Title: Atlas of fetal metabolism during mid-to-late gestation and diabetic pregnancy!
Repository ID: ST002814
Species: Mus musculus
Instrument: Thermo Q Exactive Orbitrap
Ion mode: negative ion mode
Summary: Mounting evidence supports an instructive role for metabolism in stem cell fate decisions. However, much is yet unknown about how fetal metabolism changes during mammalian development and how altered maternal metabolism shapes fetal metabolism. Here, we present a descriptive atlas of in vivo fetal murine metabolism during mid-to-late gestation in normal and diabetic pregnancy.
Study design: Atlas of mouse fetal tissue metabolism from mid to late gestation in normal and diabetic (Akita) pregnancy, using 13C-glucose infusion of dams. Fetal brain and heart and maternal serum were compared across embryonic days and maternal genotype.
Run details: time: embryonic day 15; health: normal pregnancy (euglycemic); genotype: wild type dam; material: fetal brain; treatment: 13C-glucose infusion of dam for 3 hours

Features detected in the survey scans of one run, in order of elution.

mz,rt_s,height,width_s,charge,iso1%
866.714,1093,4.1e4,21,-,-
895.365,1093,3.9e4,14,-,-
860.045,1093,3.8e4,14,-,-
950.687,1093,3.2e4,14,-,-
578.812,1093,3.0e4,17,-,-
141.021,1093,2.9e4,17,-,-
472.848,1093,2.7e4,20,-,-
185.033,1093,2.4e4,21,-,-
145.020,1093,2.4e4,31,-,-
621.814,1093,2.3e4,17,-,-
122.957,1093,2.0e4,24,-,-
359.891,1093,1.9e4,34,-,-
769.768,1093,1.9e4,17,-,-
449.860,1093,1.6e4,34,-,-
277.924,1096,1.3e5,34,-,-
100.958,1096,1.1e5,24,-,-
378.885,1096,9.9e4,31,-,-
266.929,1096,8.8e4,51,-,-
122.980,1096,8.6e4,34,-,-
100.975,1096,8.6e4,17,-,-
182.900,1096,8.3e4,48,-,-
683.437,1096,7.1e4,21,-,-
147.961,1096,6.9e4,24,-,-
187.954,1096,6.7e4,24,-,-
143.031,1096,5.2e4,34,-,-
165.972,1096,5.0e4,24,-,-
253.926,1096,5.0e4,24,-,-
666.278,1096,4.7e4,21,-,-
228.956,1096,4.2e4,24,-,-
188.967,1096,4.1e4,31,-,-
719.260,1096,4.0e4,21,2,117
643.795,1096,3.9e4,17,-,-
100.998,1096,3.9e4,31,-,-
81.990,1096,3.6e4,38,-,-
686.275,1096,3.4e4,17,2,94
188.931,1096,3.4e4,14,-,-
166.949,1096,3.2e4,21,-,-
184.993,1096,3.1e4,41,-,-
122.972,1096,3.0e4,24,-,-
84.989,1096,3.0e4,38,-,-
184.896,1096,3.0e4,38,-,-
970.678,1096,2.8e4,17,-,-
228.919,1096,2.7e4,21,-,-
166.980,1096,2.6e4,21,-,-
140.995,1096,2.6e4,21,-,-
293.919,1096,2.5e4,24,-,-
100.991,1096,2.5e4,28,-,-
772.242,1096,2.4e4,17,2,128
228.969,1096,2.3e4,27,-,-
150.961,1096,2.0e4,17,-,-
739.256,1096,2.0e4,17,2,139
117.054,1096,1.9e4,145,-,-
190.954,1096,1.9e4,17,-,-
144.993,1096,1.7e4,21,-,-
96.987,1100,2.4e5,24,-,-
200.956,1100,1.9e5,52,-,-
100.957,1100,1.6e5,27,-,-
100.000,1100,1.6e5,31,-,-
101.011,1100,1.1e5,31,-,-
100.996,1100,1.1e5,38,-,-
268.924,1100,9.9e4,34,-,-
237.931,1100,8.3e4,27,-,-
673.764,1100,7.4e4,17,-,-
356.903,1100,7.1e4,34,-,-
726.746,1100,6.9e4,17,-,-
82.973,1100,6.9e4,48,-,-
124.000,1100,6.2e4,28,-,-
746.747,1100,6.2e4,24,-,-
246.942,1100,6.1e4,24,-,-
100.970,1100,4.9e4,34,-,-
852.711,1100,4.7e4,17,-,-
164.977,1100,4.3e4,24,-,-
440.885,1100,4.1e4,31,-,-
779.727,1100,3.4e4,17,-,-
715.752,1100,3.4e4,27,-,-
704.763,1100,3.2e4,24,-,-
295.405,1100,2.8e4,27,-,-
250.939,1100,2.8e4,21,-,-
204.970,1100,2.5e4,17,-,-
292.908,1100,2.5e4,45,-,-
168.972,1100,2.2e4,24,-,-
142.050,1100,2.1e4,41,-,-
865.369,1100,1.5e4,17,-,-
408.854,1103,2.2e5,14,-,-
840.697,1103,1.3e5,14,-,-
100.973,1103,1.1e5,28,-,-
100.988,1103,1.1e5,24,-,-
620.782,1103,1.1e5,10,-,-
122.929,1103,9.5e4,27,-,-
734.732,1103,8.8e4,14,-,-
122.951,1103,7.7e4,24,-,-
122.961,1103,7.2e4,28,-,-
587.795,1103,6.2e4,14,-,-
178.974,1103,6.1e4,44,-,-
693.759,1103,6.1e4,14,-,-
946.661,1103,5.9e4,14,-,-
640.776,1103,5.6e4,14,-,-
609.789,1103,5.5e4,10,-,-
662.773,1103,4.9e4,14,-,-
184.892,1103,4.7e4,137,-,-
122.970,1103,4.2e4,34,-,-
799.725,1103,4.0e4,21,-,-
100.989,1103,3.8e4,28,-,-
188.909,1103,3.3e4,21,-,-
183.024,1103,3.2e4,27,-,-
768.736,1103,2.9e4,24,-,-
99.005,1103,2.5e4,34,-,-
166.934,1103,2.4e4,24,-,-
122.976,1103,2.1e4,17,-,-
113.023,1103,1.8e4,24,-,-
355.872,1107,2.2e5,17,-,-
375.868,1107,2.0e5,14,-,-
456.833,1107,1.7e5,14,-,-
522.804,1107,1.6e5,14,-,-
628.769,1107,1.5e5,14,-,-
562.797,1107,7.7e4,17,-,-
500.823,1107,6.7e4,14,-,-
99.041,1107,3.1e4,34,-,-
288.895,1110,1.9e5,21,-,-
100.995,1110,1.3e5,34,-,-
246.903,1110,6.9e4,21,-,-
394.859,1110,5.4e4,10,-,-
372.877,1110,3.0e4,14,-,-
146.985,1110,2.0e4,24,-,-
448.789,1114,2.4e5,14,-,-
116.927,1114,1.5e5,14,-,-
178.933,1114,9.4e4,34,-,-
187.933,1114,7.6e4,20,-,-
328.848,1114,5.9e4,14,-,-
266.913,1114,5.4e4,20,-,-
388.851,1114,5.3e4,20,-,-
410.833,1114,5.0e4,14,-,-
282.902,1114,3.5e4,17,-,-
382.817,1117,1.9e5,17,-,-
464.762,1117,1.9e5,20,-,-
216.930,1117,7.7e4,41,-,-
426.807,1117,7.2e4,14,-,-
586.700,1117,5.3e4,13,-,-
306.867,1117,4.7e4,24,-,-
269.879,1117,4.4e4,23,-,-
126.029,1117,1.9e4,20,-,-
404.825,1120,1.2e5,30,-,-
161.956,1120,1.1e5,38,-,-
202.939,1120,9.5e4,38,-,-
244.931,1120,9.5e4,34,-,-
344.822,1120,9.2e4,30,-,-
564.718,1120,7.2e4,13,-,-
158.949,1120,6.2e4,30,-,-
400.789,1120,5.8e4,27,-,-
504.780,1120,5.0e4,30,-,-
602.674,1120,4.6e4,24,-,-
140.944,1120,4.3e4,34,-,-
466.760,1120,4.3e4,13,-,-
520.727,1120,4.2e4,17,-,-
444.779,1120,3.6e4,27,-,-
664.674,1120,3.5e4,17,-,-
116.953,1124,2.0e5,17,-,-
398.791,1124,1.8e5,30,-,-
480.736,1124,1.7e5,30,-,-
442.781,1124,1.3e5,30,-,-
580.692,1124,8.6e4,38,-,-
72.961,1124,7.9e4,17,-,-
482.734,1124,6.1e4,30,-,-
542.736,1124,5.7e4,24,-,-
184.986,1124,4.7e4,69,-,-
618.647,1124,4.5e4,48,-,-
138.896,1124,4.4e4,34,-,-
184.951,1124,4.3e4,217,-,-
138.921,1124,4.2e4,30,-,-
642.692,1124,4.0e4,38,-,-
680.648,1124,3.9e4,48,-,-
536.701,1124,3.5e4,30,-,-
582.690,1124,3.5e4,24,-,-
220.972,1124,3.0e4,27,-,-
180.951,1124,2.8e4,24,-,-
604.737,1124,2.7e4,30,-,-
220.928,1124,2.1e4,55,-,-
141.972,1127,1.8e5,30,-,-
182.937,1127,1.4e5,72,-,-
382.843,1127,1.3e5,27,-,-
160.927,1127,9.3e4,34,-,-
460.753,1127,7.8e4,30,-,-
160.972,1127,6.8e4,20,-,-
100.963,1127,5.9e4,34,-,-
284.885,1127,5.8e4,27,-,-
376.809,1127,5.5e4,27,-,-
198.937,1127,5.1e4,27,-,-
340.829,1127,3.4e4,34,-,-
138.959,1127,3.2e4,30,-,-
384.841,1127,3.1e4,24,-,-
758.622,1127,3.0e4,45,-,-
569.700,1127,2.9e4,38,-,-
497.741,1127,2.9e4,38,-,-
698.620,1127,2.8e4,34,-,-
280.849,1127,2.5e4,21,-,-
742.648,1127,2.4e4,58,-,-
106.040,1127,2.2e4,72,-,-
577.687,1127,2.2e4,41,-,-
366.869,1127,2.0e4,20,-,-
362.795,1127,2.0e4,17,-,-
